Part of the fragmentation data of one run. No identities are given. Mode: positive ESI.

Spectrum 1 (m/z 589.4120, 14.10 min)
458.0516(100%)|107.9677(71%)|530.3747(64%)|427.0011(58%)

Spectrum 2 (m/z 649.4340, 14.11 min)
129.1060(100%)|376.3049(100%)|637.1777(96%)|443.1964(85%)|531.4459(74%)|499.3818(70%)

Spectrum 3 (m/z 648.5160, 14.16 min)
585.9325(100%)|449.3642(62%)|469.4668(62%)|236.2033(45%)|551.4027(40%)|603.3539(40%)|313.1981(38%)|324.2064(38%)

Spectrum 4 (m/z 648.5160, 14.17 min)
532.4033(100%)|254.2114(43%)|551.3401(43%)|373.1292(40%)|608.4424(26%)

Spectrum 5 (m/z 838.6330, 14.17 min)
411.2059(100%)|175.1277(91%)|439.3438(58%)|707.3188(56%)|790.5927(53%)|345.3398(49%)|793.6091(49%)|548.7359(44%)|776.6509(44%)|389.2896(40%)|492.0555(40%)|718.4363(40%)|780.6627(40%)|175.1346(34%)

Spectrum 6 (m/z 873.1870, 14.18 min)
113.1414(100%)|405.3447(69%)|710.4827(63%)|731.2808(40%)|828.7786(33%)|856.8932(24%)|833.1152(21%)|383.1378(20%)|857.3621(20%)

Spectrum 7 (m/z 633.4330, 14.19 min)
633.4366(100%)|616.3541(17%)|232.1381(16%)|262.1518(16%)|137.1292(15%)|588.2824(15%)|177.1290(14%)

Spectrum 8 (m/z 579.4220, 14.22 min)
351.2241(100%)|351.2412(53%)|333.1767(25%)|259.1215(22%)|507.2479(21%)|322.9879(20%)|457.2860(18%)|223.0947(16%)|227.1653(16%)|358.0676(16%)

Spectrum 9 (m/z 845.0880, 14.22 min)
845.0830(100%)|591.4423(10%)|682.6451(7%)|279.2439(7%)|369.1119(7%)|429.2758(7%)|669.5287(6%)|628.5696(6%)|681.5934(5%)|843.3138(5%)

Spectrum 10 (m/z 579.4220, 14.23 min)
351.2267(100%)|175.0403(39%)|352.2223(36%)|220.9308(34%)|495.2004(34%)|569.5496(34%)

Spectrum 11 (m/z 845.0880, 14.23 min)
845.0795(100%)|387.2448(13%)|221.0881(10%)|627.4374(8%)|810.6100(7%)|829.5286(7%)|665.6119(7%)|161.1357(6%)|197.0678(6%)|683.6343(6%)|753.5616(6%)

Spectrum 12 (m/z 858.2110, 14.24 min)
244.1623(100%)|578.3596(71%)|503.2896(60%)|817.0243(54%)|637.4629(51%)

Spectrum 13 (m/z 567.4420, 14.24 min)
567.4338(100%)|439.1281(91%)|359.1452(80%)|175.1517(64%)|522.4432(60%)|486.9635(53%)|275.0771(47%)|225.1207(44%)|491.3194(44%)

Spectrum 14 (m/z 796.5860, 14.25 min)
297.2882(100%)|752.5081(82%)|611.9411(79%)|643.8770(61%)|653.2205(61%)

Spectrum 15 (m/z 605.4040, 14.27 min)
483.2798(100%)|203.0667(74%)|437.2438(58%)|588.5726(56%)|437.2180(49%)|325.1994(42%)|333.1156(42%)|516.9924(42%)

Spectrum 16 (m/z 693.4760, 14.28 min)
199.1190(100%)|353.2253(85%)|443.1117(85%)|612.9731(82%)|676.6173(82%)|405.1682(74%)|527.3873(67%)

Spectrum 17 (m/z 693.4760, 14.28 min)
277.2056(100%)|327.2591(100%)|411.0800(96%)|550.4017(96%)|584.3492(96%)|549.3604(87%)|283.2618(83%)|652.4655(83%)|675.3049(78%)

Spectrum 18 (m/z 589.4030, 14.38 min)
226.2188(100%)|396.9292(88%)|335.8854(59%)|187.1244(51%)|571.5021(46%)|291.0605(44%)

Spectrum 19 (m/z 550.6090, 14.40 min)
550.6047(100%)|170.1881(88%)|335.2230(66%)|211.2117(62%)|210.1771(55%)|326.1022(52%)|202.8969(47%)|323.1519(47%)|510.4534(47%)|425.2794(45%)|232.0576(43%)|421.1755(43%)|495.3835(43%)

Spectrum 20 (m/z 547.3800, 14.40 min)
305.1360(100%)|547.3869(28%)|193.0152(14%)|464.9933(12%)|501.2932(11%)|501.3114(10%)|259.9229(9%)|410.2000(8%)|64.9776(6%)|306.1582(6%)|337.1580(6%)|231.1037(6%)|260.0972(5%)|265.2612(5%)|527.8198(5%)

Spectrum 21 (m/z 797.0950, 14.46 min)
797.1013(100%)|752.5453(10%)|483.2768(8%)|424.9757(7%)|554.4652(7%)|724.5070(7%)|708.4548(6%)|555.8798(6%)|794.8508(5%)

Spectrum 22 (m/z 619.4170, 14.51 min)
508.2032(100%)|578.4462(90%)|317.1649(81%)|413.1898(68%)|209.1070(64%)|123.1170(61%)|332.1183(58%)

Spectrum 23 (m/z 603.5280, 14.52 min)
223.1443(100%)|563.3362(90%)|229.1634(70%)|142.1647(60%)|467.8730(55%)|401.3736(50%)|333.2801(45%)|569.4087(45%)

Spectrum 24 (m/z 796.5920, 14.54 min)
796.5966(100%)|510.3429(12%)|654.6913(9%)|752.5119(7%)|665.4512(6%)|760.6799(5%)|550.1939(5%)|550.3763(5%)|770.4784(5%)|752.6358(5%)

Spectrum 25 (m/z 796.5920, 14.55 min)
796.5953(100%)|736.8553(12%)|331.2988(10%)|500.2895(10%)|57.0735(7%)|609.3245(6%)|680.5063(5%)|364.0938(5%)|714.9419(5%)|756.8982(5%)

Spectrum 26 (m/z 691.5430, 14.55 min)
654.2531(100%)|675.0103(27%)|453.2541(21%)|527.3300(21%)|645.4086(19%)|169.0427(17%)|429.3424(17%)|463.2997(17%)|341.3350(16%)|133.0763(15%)|334.9756(15%)|663.4902(15%)

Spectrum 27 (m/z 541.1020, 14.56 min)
441.8178(100%)|177.1138(83%)|177.1227(75%)|436.0169(72%)|353.1974(69%)|89.0624(67%)|293.1336(67%)|273.1426(61%)|115.1226(56%)|277.1029(56%)|328.1970(56%)|442.7931(50%)|523.5416(50%)

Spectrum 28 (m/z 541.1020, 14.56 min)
327.2137(100%)|439.9567(86%)|280.1814(76%)|285.0465(60%)|415.8690(60%)|283.2627(57%)|503.2762(50%)|530.9470(50%)|286.0470(48%)|356.1737(48%)|281.0281(45%)|425.1291(43%)

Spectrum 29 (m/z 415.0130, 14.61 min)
326.9695(100%)|73.0482(13%)|327.9820(13%)|201.0902(8%)|201.0819(8%)|73.0407(7%)|308.2265(7%)|368.8531(6%)|315.1501(6%)|357.1423(6%)|327.1174(6%)|184.0347(6%)|374.3017(5%)

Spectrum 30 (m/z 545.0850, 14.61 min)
512.8114(100%)|280.2102(93%)|505.4216(83%)|334.3890(76%)|421.1887(76%)|426.2955(72%)|211.0939(69%)|172.1372(66%)

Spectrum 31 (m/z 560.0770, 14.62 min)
223.8860(100%)|195.0929(88%)|206.8964(88%)|524.4578(88%)|515.3826(76%)

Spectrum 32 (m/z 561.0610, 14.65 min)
246.1382(100%)|263.0460(72%)|469.2588(59%)|239.1270(54%)|145.0626(48%)|171.0972(48%)|338.3878(43%)|211.0330(39%)|229.1616(38%)|224.0278(34%)|521.3531(34%)|432.1141(33%)|433.1359(33%)|277.1431(30%)

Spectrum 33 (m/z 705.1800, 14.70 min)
705.1896(100%)|475.8115(26%)|424.7656(26%)|586.3982(15%)|357.2023(14%)|662.6072(12%)|208.1359(10%)|356.0715(10%)|358.0838(9%)|227.1880(9%)|369.3937(9%)|389.2188(9%)|519.2080(9%)|488.4552(8%)|183.0685(8%)|449.2942(8%)

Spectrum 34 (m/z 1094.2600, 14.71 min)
1094.2596(100%)|857.7111(21%)|319.1434(13%)|956.5303(11%)|1049.8804(11%)|559.5125(11%)|997.3027(11%)

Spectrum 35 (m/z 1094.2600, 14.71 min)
1094.2493(100%)|570.0209(10%)|1011.9139(7%)|915.2691(6%)|845.8973(6%)

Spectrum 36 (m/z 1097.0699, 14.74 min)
560.5258(100%)|559.5245(98%)|561.5117(8%)|561.5324(5%)|549.8463(5%)|558.4745(5%)|560.3873(4%)|560.8573(4%)

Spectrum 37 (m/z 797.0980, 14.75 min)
797.1030(100%)|295.2146(11%)|653.7462(10%)|582.5053(8%)|763.5974(6%)|291.1548(6%)|628.5060(6%)|769.5213(6%)|602.5296(5%)|769.4976(5%)

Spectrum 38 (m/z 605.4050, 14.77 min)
437.2367(100%)|291.1740(67%)|265.0524(63%)|569.4503(63%)|579.3783(53%)|319.1629(47%)|357.1436(39%)|389.2502(39%)|263.1280(37%)|457.4434(37%)|568.7700(37%)

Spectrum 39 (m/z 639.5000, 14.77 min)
521.2286(100%)|624.4595(88%)|438.1314(60%)|396.3626(53%)|604.5737(53%)|273.1522(50%)|598.4583(48%)

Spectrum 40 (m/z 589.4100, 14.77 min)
117.0920(100%)|291.1788(72%)|324.2330(72%)

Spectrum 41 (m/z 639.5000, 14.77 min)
248.2010(100%)|214.1571(85%)|375.4580(85%)|347.1512(69%)

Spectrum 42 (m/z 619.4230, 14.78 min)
578.9367(100%)|487.8899(73%)|584.3891(69%)

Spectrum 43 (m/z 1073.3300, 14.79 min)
371.1080(100%)|429.0882(31%)|445.1158(30%)|1073.3160(24%)|356.0814(23%)|430.0764(21%)|355.0672(15%)|373.1112(15%)|430.0948(13%)|447.1079(13%)|446.1285(12%)|373.1246(12%)|505.1041(10%)|240.1000(10%)|341.0182(9%)|351.6889(7%)|989.0140(7%)|521.1470(7%)|601.7413(7%)|1039.2434(7%)|1039.2831(7%)|221.0811(6%)

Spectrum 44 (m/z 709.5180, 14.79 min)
664.4651(100%)|609.4134(57%)|609.3956(49%)|229.1232(34%)|653.1942(24%)|318.2948(22%)|628.9877(22%)|663.4416(19%)|132.0850(19%)|507.1865(19%)|461.9002(17%)

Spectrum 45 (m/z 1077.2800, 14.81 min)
500.4362(100%)|283.0541(88%)|1064.6528(85%)|357.0672(74%)|546.0223(71%)|371.1053(65%)|507.1095(59%)|508.0590(59%)|505.1129(56%)|831.7333(56%)|447.1111(53%)|485.1747(53%)|992.0025(53%)|992.9092(53%)

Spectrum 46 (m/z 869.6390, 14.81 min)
869.6395(100%)|842.2266(7%)|444.1299(7%)|793.1642(6%)|795.3759(6%)|216.1332(5%)|825.0688(5%)

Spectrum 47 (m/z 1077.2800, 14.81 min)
805.2211(100%)|372.1046(72%)|60.0888(69%)|283.0515(64%)|543.1027(58%)|536.2006(56%)|653.0134(53%)|326.1589(50%)|374.0952(50%)|859.0753(50%)|1057.3221(50%)

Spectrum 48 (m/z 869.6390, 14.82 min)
869.6353(100%)|778.8877(8%)|723.4722(7%)|256.1871(6%)|669.4452(5%)|415.9865(5%)|133.1044(4%)|385.2307(4%)|583.5718(4%)

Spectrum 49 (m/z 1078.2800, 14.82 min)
1078.2736(100%)|374.1163(5%)|727.1036(5%)|663.9404(4%)|1032.5842(3%)|448.1211(3%)|743.7753(3%)|549.1989(3%)|987.3834(3%)

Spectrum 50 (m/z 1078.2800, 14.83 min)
578.1382(100%)|386.8911(96%)|1045.3009(93%)|705.6946(82%)|457.7999(71%)|791.9330(71%)|971.8859(68%)|972.7796(68%)|1043.9966(68%)|375.0826(64%)|832.1678(64%)

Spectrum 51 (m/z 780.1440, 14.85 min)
780.1512(100%)|301.2167(16%)|735.6659(9%)|269.2521(8%)|567.2671(8%)|609.8917(6%)|697.9564(6%)|283.2547(6%)|283.2651(6%)|327.2622(6%)|135.1136(6%)|508.9227(6%)|718.5449(6%)

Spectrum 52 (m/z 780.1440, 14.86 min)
255.2284(100%)|498.2986(86%)|739.6080(79%)|266.9193(71%)|141.9058(69%)|243.1783(60%)|231.0489(57%)|442.6871(57%)|739.0236(50%)|233.1676(48%)|227.1979(45%)|175.1285(43%)|429.2667(43%)|647.4223(43%)

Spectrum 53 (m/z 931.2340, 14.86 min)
931.2313(100%)|595.0577(13%)|815.6584(7%)|250.9081(6%)|735.4167(6%)|853.3524(4%)|727.6895(4%)|582.7369(4%)|630.2882(4%)|372.1099(3%)|701.3604(3%)|597.8897(3%)|784.9590(3%)

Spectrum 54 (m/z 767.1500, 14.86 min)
767.1536(100%)|721.5558(5%)|745.8330(5%)|200.2092(5%)|585.3754(4%)|667.9127(4%)

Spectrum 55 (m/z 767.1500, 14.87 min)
767.1431(100%)|307.1108(12%)|598.3561(11%)|281.1702(10%)|550.2601(10%)|693.3951(10%)|312.1942(9%)|578.5182(9%)

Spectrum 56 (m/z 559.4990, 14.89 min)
519.4478(100%)|519.4261(93%)|469.2865(70%)|201.0851(52%)|181.0899(41%)|207.8993(39%)|297.0666(39%)|318.7231(39%)|397.1762(39%)|451.2247(39%)

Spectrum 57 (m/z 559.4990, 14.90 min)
414.9435(100%)|308.2672(74%)|519.2532(65%)|520.4247(56%)

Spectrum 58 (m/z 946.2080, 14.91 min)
946.2065(100%)|338.0650(7%)|354.9823(7%)|678.1214(5%)|729.7963(5%)|690.9021(5%)|858.5658(5%)

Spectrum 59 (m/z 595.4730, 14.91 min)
595.4903(100%)|595.5137(19%)|595.4266(4%)|595.1286(3%)|595.5901(3%)|595.3909(3%)

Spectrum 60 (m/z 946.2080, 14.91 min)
946.2097(100%)|710.6588(6%)|936.8132(4%)|565.1393(4%)|173.0287(3%)|296.1555(3%)|460.9998(3%)|643.0367(3%)|669.6445(3%)|850.5652(3%)|867.0695(3%)|932.0820(3%)

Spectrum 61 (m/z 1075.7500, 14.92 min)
1075.7382(100%)|448.1149(10%)|854.4283(10%)|453.1935(10%)|374.1096(9%)|429.0863(9%)|934.2332(9%)|582.1030(8%)|798.6477(7%)|827.5604(6%)|409.2214(6%)|863.6069(6%)

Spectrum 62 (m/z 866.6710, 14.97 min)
866.6695(100%)|821.5256(3%)|589.3828(2%)|302.2105(2%)|545.5020(2%)|583.2936(2%)|729.6075(2%)|689.7784(2%)|557.0583(1%)|748.4863(1%)|349.2361(1%)|661.7007(1%)|344.0084(1%)|821.6557(1%)|231.1018(1%)|427.0333(1%)|457.4158(1%)|619.0232(1%)|620.0618(1%)

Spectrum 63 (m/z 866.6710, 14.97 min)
866.6736(100%)|664.3502(3%)|370.3050(2%)|680.4430(2%)|621.9522(2%)|723.9272(2%)|516.4678(2%)|822.6771(2%)|557.7473(2%)|713.9327(2%)|827.0212(1%)

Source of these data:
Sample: run type: blank
Title: CoverCrop RootExudates LCMS/MS DDA
Accession: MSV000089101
